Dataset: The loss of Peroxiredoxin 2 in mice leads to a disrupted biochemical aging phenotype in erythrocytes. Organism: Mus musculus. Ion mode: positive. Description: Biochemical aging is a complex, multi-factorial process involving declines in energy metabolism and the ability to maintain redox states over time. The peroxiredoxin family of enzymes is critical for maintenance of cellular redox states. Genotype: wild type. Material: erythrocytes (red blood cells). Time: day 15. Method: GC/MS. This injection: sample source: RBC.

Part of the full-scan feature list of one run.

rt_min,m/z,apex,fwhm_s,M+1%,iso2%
14.73,197.2,6.0e5,1,-,-
14.73,341.1,5.9e5,14,35,-
14.73,90.3,5.8e5,2,-,-
14.73,179.2,5.5e5,2,-,-
14.73,229.3,5.1e5,1,-,-
14.73,228.3,5.0e5,1,-,-
14.73,340.3,5.0e5,1,-,-
14.73,196.3,4.9e5,2,-,-
14.73,181.2,4.8e5,2,-,-
14.73,352.5,4.7e5,2,-,-
14.73,283.2,4.5e5,2,-,-
14.73,195.2,4.3e5,1,-,-
14.73,204.3,4.3e5,2,-,-
14.73,141.2,4.3e5,1,-,-
14.73,186.2,4.2e5,1,-,-
14.73,216.3,4.2e5,1,-,-
14.73,241.2,4.1e5,1,-,-
14.73,188.3,4.1e5,1,-,-
14.73,339.3,4.1e5,1,-,-
14.73,84.1,4.1e5,2,-,-
14.73,202.2,4.1e5,1,-,-
14.73,351.7,4.0e5,1,-,-
14.73,78.2,3.9e5,1,-,-
14.73,313.4,3.9e5,2,-,-
14.73,254.3,3.9e5,1,-,-
14.73,89.2,3.8e5,1,-,-
14.73,170.2,3.7e5,1,-,-
14.73,212.2,3.7e5,2,-,-
14.73,183.2,3.6e5,1,-,-
14.73,176.2,3.4e5,2,-,-
14.73,311.2,3.3e5,1,-,-
14.73,327.4,1.6e6,2,-,-
14.73,116.2,9.4e5,2,-,-
14.73,101.0,6.0e5,1,-,-
14.73,169.2,4.7e5,1,-,-
14.73,61.1,4.6e5,2,-,-
14.73,54.2,3.7e5,1,-,-
14.73,53.1,3.6e5,1,-,-
14.73,325.5,3.5e5,2,-,-
14.73,211.2,3.3e5,1,-,-
14.82,206.5,5.3e5,3,-,-
15.08,206.2,4.0e5,6,-,-
15.19,206.5,7.5e5,3,-,-
15.19,280.7,3.7e5,3,-,-
15.40,206.5,5.8e5,2,-,-
15.41,72.5,4.5e5,3,-,-
15.54,72.4,3.6e5,1,-,-
15.72,206.2,3.8e5,3,-,-
16.27,206.3,3.3e5,1,-,-
16.32,72.5,3.9e5,2,-,-
16.38,72.5,4.8e5,2,-,-
16.39,311.3,9.1e5,1,24,8
16.67,206.2,3.4e5,3,-,-
16.74,206.5,4.2e5,3,-,-
16.77,280.7,4.1e5,2,-,-
16.99,206.3,5.3e5,2,-,-
17.45,280.7,3.4e5,2,-,-
17.50,206.2,4.0e5,5,-,-
17.61,206.3,3.4e5,2,-,-
17.91,72.4,3.6e5,1,-,-
